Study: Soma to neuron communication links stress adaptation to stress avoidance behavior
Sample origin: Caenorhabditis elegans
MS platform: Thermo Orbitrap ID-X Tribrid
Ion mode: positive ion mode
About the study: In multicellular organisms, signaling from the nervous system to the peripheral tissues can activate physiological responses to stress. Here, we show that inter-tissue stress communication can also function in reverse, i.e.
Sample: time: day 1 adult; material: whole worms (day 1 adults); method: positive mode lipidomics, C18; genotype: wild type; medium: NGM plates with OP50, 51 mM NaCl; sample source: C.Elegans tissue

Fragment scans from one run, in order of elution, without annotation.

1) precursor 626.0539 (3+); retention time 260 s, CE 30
208.0630 (58)
219.3447 (51)
246.1364 (58)
246.4232 (49)
360.1379 (50)
391.7386 (57)
485.2906 (67)
626.0546 (100)
683.6508 (56)
1129.7264 (61)

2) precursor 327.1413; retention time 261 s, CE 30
52.0703 (99)
64.1033 (89)
103.6461 (98)
113.8997 (100)
222.8682 (98)
225.5369 (100)

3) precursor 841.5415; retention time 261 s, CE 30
184.0731 (100)
185.0767 (8)

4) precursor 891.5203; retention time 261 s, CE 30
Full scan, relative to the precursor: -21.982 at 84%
184.0731 (100)
185.0769 (11)
708.4834 (3)

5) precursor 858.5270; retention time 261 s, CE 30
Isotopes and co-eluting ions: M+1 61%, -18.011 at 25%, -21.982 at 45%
184.0733 (100)

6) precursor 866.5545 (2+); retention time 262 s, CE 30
184.0731 (100)
683.4671 (12)
807.4641 (3)
866.5513 (15)

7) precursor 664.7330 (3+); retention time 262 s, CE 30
166.1588 (7)
184.0731 (100)
202.1070 (12)
216.1228 (41)
284.1849 (10)
285.1819 (16)
360.1636 (7)
391.7452 (7)
392.2449 (11)
426.2710 (8)
463.7621 (8)
485.2871 (8)
552.3284 (9)
593.0227 (8)
597.3920 (7)
629.3232 (8)
635.8375 (7)
643.3486 (7)
646.3972 (13)
664.7328 (15)
699.4032 (9)
1948.9347 (7)

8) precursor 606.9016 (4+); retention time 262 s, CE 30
184.0730 (97)
202.1077 (28)
252.6157 (16)
285.1858 (21)
312.7130 (32)
341.3027 (20)
453.3569 (23)
465.3585 (33)
606.9031 (100)
748.0765 (22)
848.2349 (18)
1404.0996 (16)
1853.0624 (17)

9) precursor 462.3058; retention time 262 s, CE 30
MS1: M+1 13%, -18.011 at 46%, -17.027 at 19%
62.9815 (65)
88.1121 (100)
95.0858 (87)
111.0801 (88)
123.1174 (88)
254.2726 (75)

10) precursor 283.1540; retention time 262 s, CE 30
53.4985 (60)
56.4689 (61)
58.7168 (69)
63.8723 (54)
74.5029 (63)
80.8371 (63)
103.5458 (62)
106.1905 (66)
158.2489 (87)
164.8226 (66)
283.1513 (100)

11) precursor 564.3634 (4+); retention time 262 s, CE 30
171.1459 (26)
173.0813 (61)
177.8401 (26)
184.0739 (39)
202.1066 (58)
206.1012 (24)
216.1231 (45)
284.1872 (30)
309.9373 (23)
312.7151 (50)
313.2157 (23)
392.2934 (32)
491.9977 (30)
492.3182 (24)
511.0836 (53)
511.3356 (34)
516.6075 (27)
533.3292 (27)
541.3461 (44)
554.3593 (24)
564.3632 (100)
789.0159 (28)

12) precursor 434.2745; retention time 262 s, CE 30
74.0963 (100)
88.1119 (95)
89.7742 (51)
115.9251 (47)
241.4206 (51)

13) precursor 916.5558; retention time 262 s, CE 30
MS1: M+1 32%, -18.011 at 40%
184.0731 (100)

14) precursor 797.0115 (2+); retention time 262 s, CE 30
184.0731 (100)
185.0772 (4)
778.5164 (6)
779.0165 (3)

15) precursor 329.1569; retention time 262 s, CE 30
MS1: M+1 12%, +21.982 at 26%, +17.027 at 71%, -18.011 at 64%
168.1380 (94)
177.5538 (86)
300.3902 (100)

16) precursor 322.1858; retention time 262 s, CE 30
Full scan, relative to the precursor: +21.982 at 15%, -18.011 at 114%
64.5060 (94)
75.0927 (86)
87.2990 (83)
110.4670 (100)
143.0450 (89)
155.6028 (85)
195.4314 (89)

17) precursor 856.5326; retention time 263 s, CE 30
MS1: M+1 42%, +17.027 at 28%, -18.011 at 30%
184.0731 (100)
185.0764 (4)

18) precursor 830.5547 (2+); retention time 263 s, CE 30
184.0731 (100)
830.5505 (11)

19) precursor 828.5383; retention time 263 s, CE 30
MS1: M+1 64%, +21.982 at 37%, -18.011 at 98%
184.0730 (100)
185.0771 (4)

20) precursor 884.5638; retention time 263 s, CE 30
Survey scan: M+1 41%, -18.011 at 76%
184.0731 (100)
701.4719 (5)
838.5071 (5)
884.5649 (5)

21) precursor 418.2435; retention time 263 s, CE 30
59.0605 (48)
65.0670 (48)
65.9571 (50)
88.1122 (100)
192.8362 (44)
325.7838 (53)

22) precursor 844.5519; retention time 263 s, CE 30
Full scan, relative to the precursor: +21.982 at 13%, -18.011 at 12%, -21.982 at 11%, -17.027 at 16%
184.0732 (100)
185.0770 (5)

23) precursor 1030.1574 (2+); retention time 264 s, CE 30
166.1587 (20)
184.1694 (68)
202.1070 (19)
216.1218 (33)
284.1873 (10)
285.1806 (19)
298.2006 (20)
302.1978 (9)
385.2692 (13)
696.9329 (8)
697.4428 (8)
738.4694 (7)
839.0195 (15)
879.5624 (17)
880.0640 (13)
923.6077 (9)
1030.1606 (100)
1031.6649 (17)
1095.6703 (8)
1593.9531 (8)
1876.1731 (8)
1877.0676 (8)

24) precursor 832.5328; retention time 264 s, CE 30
184.0731 (100)
185.0768 (6)

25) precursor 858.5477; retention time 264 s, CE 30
184.0732 (100)

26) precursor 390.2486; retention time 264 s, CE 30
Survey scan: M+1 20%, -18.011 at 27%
54.2664 (33)
88.1122 (50)
149.0239 (100)
184.0734 (58)

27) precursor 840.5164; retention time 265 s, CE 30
184.0732 (100)

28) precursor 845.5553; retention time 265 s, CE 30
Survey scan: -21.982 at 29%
184.0731 (100)
185.0762 (6)

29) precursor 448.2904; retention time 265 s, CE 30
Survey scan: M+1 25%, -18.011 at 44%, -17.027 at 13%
51.1155 (20)
88.1119 (100)
113.0597 (20)
155.2871 (17)
237.6083 (25)

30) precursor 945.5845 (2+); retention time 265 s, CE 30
166.1593 (22)
184.0732 (15)
202.1077 (27)
216.1228 (98)
260.1488 (28)
285.1816 (21)
298.2011 (39)
485.2884 (14)
499.3022 (16)
555.3448 (21)
555.8504 (13)
581.3803 (12)
696.9370 (15)
737.9718 (16)
838.5300 (15)
839.0244 (19)
945.5818 (100)
947.0852 (14)
1309.7858 (19)
1310.7893 (22)
1592.9677 (22)
1593.9832 (18)
